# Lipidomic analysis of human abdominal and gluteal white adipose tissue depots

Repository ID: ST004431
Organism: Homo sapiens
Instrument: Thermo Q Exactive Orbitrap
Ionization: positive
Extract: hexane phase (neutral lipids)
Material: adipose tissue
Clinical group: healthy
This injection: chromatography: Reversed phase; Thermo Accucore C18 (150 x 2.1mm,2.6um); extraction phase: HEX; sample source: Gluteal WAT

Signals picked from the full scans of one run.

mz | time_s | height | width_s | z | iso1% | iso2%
793.712 | 1391 | 2.7e5 | 120 | - | - | -
453.326 | 1391 | 2.5e5 | 578 | - | - | -
377.327 | 1391 | 2.4e5 | 29 | - | - | -
702.538 | 1391 | 1.5e5 | 18 | - | - | -
281.175 | 1391 | 1.3e5 | 16 | - | - | -
874.824 | 1393 | 1.3e6 | 16 | 1 | 65 | -
591.572 | 1393 | 5.7e5 | 21 | 1 | 54 | -
795.727 | 1393 | 3.7e5 | 53 | - | - | -
464.359 | 1393 | 3.2e5 | 231 | - | - | -
980.863 | 1393 | 2.8e5 | 10 | - | - | -
900.837 | 1393 | 2.4e5 | 18 | - | - | -
808.740 | 1393 | 2.3e5 | 185 | - | - | -
766.694 | 1393 | 2.1e5 | 325 | - | - | -
265.180 | 1393 | 2.0e5 | 24 | - | - | -
1116.001 | 1393 | 1.8e5 | 16 | - | - | -
883.842 | 1393 | 1.8e5 | 13 | - | - | -
256.264 | 1393 | 1.7e5 | 13 | - | - | -
537.525 | 1396 | 1.3e6 | 13 | 1 | 37 | -
819.781 | 1396 | 1.2e6 | 16 | 1 | 69 | 26
949.821 | 1396 | 7.4e5 | 29 | 1 | 65 | -
1031.823 | 1396 | 6.4e5 | 13 | 1 | 86 | -
596.438 | 1396 | 4.8e5 | 262 | - | - | -
887.748 | 1396 | 4.8e5 | 16 | - | - | -
565.521 | 1396 | 4.2e5 | 16 | 1 | 48 | -
614.485 | 1396 | 4.0e5 | 37 | - | - | -
618.350 | 1396 | 3.0e5 | 581 | - | - | -
1141.011 | 1396 | 3.0e5 | 13 | - | - | -
396.368 | 1396 | 2.7e5 | 589 | - | - | -
823.796 | 1396 | 2.2e5 | 21 | - | - | -
674.413 | 1396 | 2.1e5 | 576 | - | - | -
887.788 | 1396 | 1.8e5 | 13 | - | - | -
810.753 | 1396 | 1.7e5 | 18 | - | - | -
312.326 | 1396 | 1.5e5 | 39 | - | - | -
979.810 | 1399 | 1.3e6 | 18 | 1 | 71 | 35
958.802 | 1399 | 6.6e5 | 16 | - | - | -
378.249 | 1399 | 4.5e5 | 224 | - | - | -
300.290 | 1399 | 3.3e5 | 570 | - | - | -
1021.795 | 1399 | 2.2e5 | 11 | - | - | -
429.374 | 1399 | 2.1e5 | 120 | - | - | -
923.877 | 1399 | 1.8e5 | 13 | - | - | -
313.366 | 1399 | 1.7e5 | 47 | - | - | -
1010.912 | 1401 | 1.5e6 | 24 | 1 | 71 | 39
965.777 | 1401 | 9.0e5 | 13 | 1 | 62 | -
591.536 | 1401 | 6.6e5 | 16 | 1 | 49 | -
593.551 | 1401 | 5.2e5 | 32 | 1 | 46 | -
565.552 | 1401 | 3.4e5 | 32 | - | - | -
955.748 | 1401 | 3.2e5 | 11 | 1 | 71 | -
659.598 | 1401 | 2.3e5 | 16 | - | - | -
384.208 | 1401 | 1.9e5 | 29 | - | - | -
304.155 | 1401 | 1.6e5 | 58 | - | - | -
862.787 | 1404 | 8.4e5 | 40 | - | - | -
880.747 | 1404 | 4.7e5 | 47 | - | - | -
982.767 | 1404 | 2.6e5 | 16 | - | - | -
556.861 | 1404 | 2.5e5 | 32 | - | - | -
563.505 | 1404 | 1.9e5 | 11 | - | - | -
847.760 | 1406 | 1.2e6 | 204 | - | - | -
610.542 | 1406 | 4.9e5 | 652 | - | - | -
517.431 | 1406 | 3.2e5 | 599 | - | - | -
837.777 | 1406 | 2.6e5 | 13 | - | - | -
350.327 | 1406 | 2.0e5 | 552 | - | - | -
966.888 | 1409 | 5.1e5 | 18 | - | - | -
796.740 | 1409 | 4.8e5 | 309 | 1 | 60 | -
613.561 | 1409 | 3.3e5 | 602 | - | - | -
420.333 | 1409 | 2.9e5 | 183 | - | - | -
945.825 | 1409 | 2.7e5 | 13 | 1 | 87 | -
855.778 | 1409 | 2.6e5 | 32 | - | - | -
658.511 | 1409 | 2.0e5 | 576 | - | - | -
365.106 | 1409 | 1.3e5 | 16 | - | - | -
876.838 | 1412 | 1.3e6 | 34 | 1 | 68 | -
815.749 | 1412 | 1.1e6 | 13 | 1 | 55 | -
631.567 | 1412 | 8.5e5 | 16 | 1 | 33 | -
863.790 | 1412 | 5.1e5 | 109 | - | - | -
793.763 | 1412 | 4.6e5 | 13 | - | - | -
419.248 | 1412 | 3.7e5 | 578 | - | - | -
889.806 | 1412 | 3.4e5 | 45 | - | - | -
819.729 | 1412 | 2.7e5 | 180 | - | - | -
768.708 | 1412 | 2.2e5 | 301 | - | - | -
839.788 | 1412 | 1.4e5 | 32 | - | - | -
932.992 | 1414 | 1.1e6 | 16 | 1 | 64 | -
995.783 | 1414 | 8.0e5 | 18 | - | - | -
933.019 | 1414 | 4.7e5 | 18 | - | - | -
1160.985 | 1414 | 4.6e5 | 37 | - | - | -
1023.809 | 1414 | 4.0e5 | 21 | 1 | 58 | -
1107.952 | 1414 | 2.1e5 | 34 | - | - | -
1038.982 | 1414 | 2.0e5 | 21 | - | - | -
764.641 | 1414 | 1.9e5 | 50 | - | - | -
767.661 | 1414 | 1.4e5 | 27 | - | - | -
1181.045 | 1417 | 8.3e5 | 29 | 1 | 82 | -
1073.791 | 1417 | 7.6e5 | 18 | 1 | 84 | -
1022.793 | 1417 | 6.0e5 | 21 | - | - | -
1141.789 | 1417 | 5.0e5 | 21 | 1 | 76 | -
393.291 | 1417 | 2.3e5 | 69 | - | - | -
998.782 | 1417 | 2.2e5 | 29 | - | - | -
1036.925 | 1417 | 2.1e5 | 24 | - | - | -
641.467 | 1417 | 1.7e5 | 34 | - | - | -
603.535 | 1420 | 1.2e6 | 19 | 1 | 53 | -
1004.916 | 1420 | 4.8e5 | 24 | 1 | 92 | -
452.396 | 1420 | 3.4e5 | 592 | - | - | -
792.709 | 1420 | 3.3e5 | 352 | - | - | -
1185.996 | 1420 | 2.8e5 | 21 | 1 | 97 | -
1063.768 | 1420 | 2.8e5 | 13 | 1 | 95 | -
1076.981 | 1420 | 2.4e5 | 32 | - | - | -
989.932 | 1420 | 2.3e5 | 16 | - | - | -
728.518 | 1420 | 2.0e5 | 199 | - | - | -
343.132 | 1420 | 1.7e5 | 18 | - | - | -
509.389 | 1420 | 1.4e5 | 43 | - | - | -
750.624 | 1420 | 1.3e5 | 21 | - | - | -
469.394 | 1420 | 1.2e5 | 11 | - | - | -
893.797 | 1422 | 1.1e6 | 16 | 1 | 56 | -
977.852 | 1422 | 9.6e5 | 11 | - | - | -
824.808 | 1422 | 4.9e5 | 21 | - | - | -
1133.967 | 1422 | 4.7e5 | 26 | 1 | 85 | -
1159.982 | 1422 | 4.7e5 | 37 | - | - | -
825.813 | 1422 | 4.6e5 | 13 | - | - | -
921.826 | 1422 | 4.4e5 | 11 | - | - | -
967.893 | 1422 | 4.3e5 | 26 | - | - | -
834.756 | 1422 | 2.8e5 | 301 | 1 | 67 | -
380.338 | 1422 | 2.7e5 | 578 | - | - | -
838.784 | 1422 | 2.0e5 | 40 | - | - | -
624.849 | 1422 | 1.9e5 | 32 | - | - | -
864.766 | 1422 | 1.7e5 | 24 | - | - | -
531.409 | 1422 | 1.3e5 | 24 | - | - | -
942.886 | 1425 | 1.5e6 | 16 | 1 | 69 | -
998.912 | 1425 | 1.4e6 | 16 | 1 | 82 | -
516.427 | 1425 | 9.0e5 | 613 | - | - | -
638.573 | 1425 | 7.3e5 | 660 | - | - | -
818.725 | 1425 | 4.4e5 | 199 | - | - | -
968.899 | 1425 | 4.2e5 | 13 | 1 | 67 | -
353.269 | 1425 | 1.5e5 | 55 | - | - | -
425.366 | 1425 | 1.4e5 | 24 | - | - | -
612.183 | 1425 | 1.2e5 | 21 | - | - | -
530.406 | 1425 | 1.0e5 | 16 | - | - | -
644.495 | 1428 | 1.6e5 | 19 | - | - | -
551.541 | 1428 | 1.6e5 | 24 | - | - | -
931.780 | 1428 | 1.3e5 | 16 | - | - | -
826.777 | 1428 | 1.2e5 | 27 | - | - | -
1047.782 | 1430 | 9.8e5 | 16 | 1 | 83 | 26
906.998 | 1430 | 7.1e5 | 13 | 1 | 55 | -
794.796 | 1430 | 2.8e5 | 11 | - | - | -
911.729 | 1430 | 2.6e5 | 16 | - | - | -
1132.760 | 1430 | 2.2e5 | 19 | - | - | -
364.343 | 1430 | 2.0e5 | 43 | - | - | -
1108.954 | 1430 | 1.9e5 | 11 | - | - | -
1039.754 | 1430 | 1.7e5 | 13 | - | - | -
969.764 | 1433 | 1.0e6 | 19 | 1 | 68 | 41
1115.769 | 1433 | 7.3e5 | 16 | 1 | 72 | -
978.907 | 1433 | 6.8e5 | 21 | 1 | 79 | 25
996.780 | 1433 | 6.8e5 | 34 | 1 | 64 | -
1102.997 | 1433 | 6.6e5 | 37 | 1 | 73 | -
1037.754 | 1433 | 3.8e5 | 16 | - | - | -
1183.757 | 1433 | 2.8e5 | 16 | - | - | -
399.252 | 1433 | 2.5e5 | 581 | - | - | -
891.784 | 1433 | 1.4e5 | 21 | - | - | -
268.212 | 1436 | 1.6e5 | 549 | - | - | -
710.595 | 1436 | 1.6e5 | 24 | - | - | -
283.176 | 1436 | 1.3e5 | 13 | - | - | -
867.780 | 1438 | 8.7e5 | 16 | 1 | 59 | -
1169.043 | 1438 | 3.8e5 | 27 | 1 | 57 | -
565.568 | 1438 | 1.8e5 | 37 | - | - | -
401.218 | 1438 | 1.7e5 | 27 | - | - | -
293.197 | 1438 | 1.7e5 | 570 | - | - | -
337.274 | 1438 | 1.6e5 | 35 | - | - | -
916.832 | 1438 | 1.4e5 | 34 | - | - | -
597.441 | 1438 | 1.4e5 | 11 | - | - | -
252.189 | 1438 | 1.4e5 | 53 | - | - | -
611.546 | 1441 | 1.9e5 | 597 | - | - | -
267.232 | 1441 | 1.3e5 | 35 | - | - | -
591.572 | 1444 | 8.5e5 | 24 | 1 | 44 | -
967.811 | 1444 | 4.6e5 | 16 | 1 | 67 | -
873.829 | 1444 | 3.2e5 | 13 | 1 | 59 | -
825.812 | 1444 | 2.1e5 | 11 | - | - | -
637.560 | 1444 | 1.3e5 | 32 | - | - | -
460.364 | 1444 | 1.2e5 | 45 | - | - | -
1143.028 | 1446 | 3.4e5 | 21 | 1 | 89 | -
283.264 | 1446 | 2.6e5 | 592 | - | - | -
810.754 | 1446 | 1.6e5 | 520 | - | - | -
778.656 | 1446 | 1.3e5 | 27 | - | - | -
993.873 | 1449 | 1.4e6 | 16 | - | - | -
953.779 | 1449 | 8.7e5 | 11 | - | - | -
923.804 | 1449 | 8.2e5 | 21 | 1 | 84 | -
977.852 | 1449 | 8.1e5 | 19 | 1 | 58 | -
921.829 | 1449 | 4.0e5 | 11 | - | - | -
639.577 | 1449 | 3.1e5 | 599 | - | - | -
1009.850 | 1449 | 2.7e5 | 11 | - | - | -
1021.765 | 1449 | 2.4e5 | 11 | - | - | -
551.505 | 1449 | 2.1e5 | 62 | - | - | -
1038.940 | 1449 | 1.6e5 | 21 | - | - | -
571.462 | 1449 | 1.5e5 | 547 | - | - | -
579.536 | 1452 | 1.2e6 | 13 | 1 | 41 | -
880.907 | 1452 | 5.5e5 | 13 | 1 | 63 | -
1040.998 | 1452 | 3.6e5 | 24 | 1 | 90 | -
904.755 | 1452 | 2.1e5 | 536 | - | - | -
836.809 | 1454 | 7.7e5 | 16 | 1 | 63 | -
1017.883 | 1454 | 6.6e5 | 21 | 1 | 71 | 27
841.763 | 1454 | 2.7e5 | 13 | - | - | -
686.203 | 1454 | 1.7e5 | 547 | - | - | -
265.180 | 1454 | 1.7e5 | 549 | - | - | -
527.436 | 1454 | 1.6e5 | 512 | - | - | -
565.555 | 1457 | 5.3e5 | 13 | - | - | -
847.813 | 1457 | 4.2e5 | 11 | - | - | -
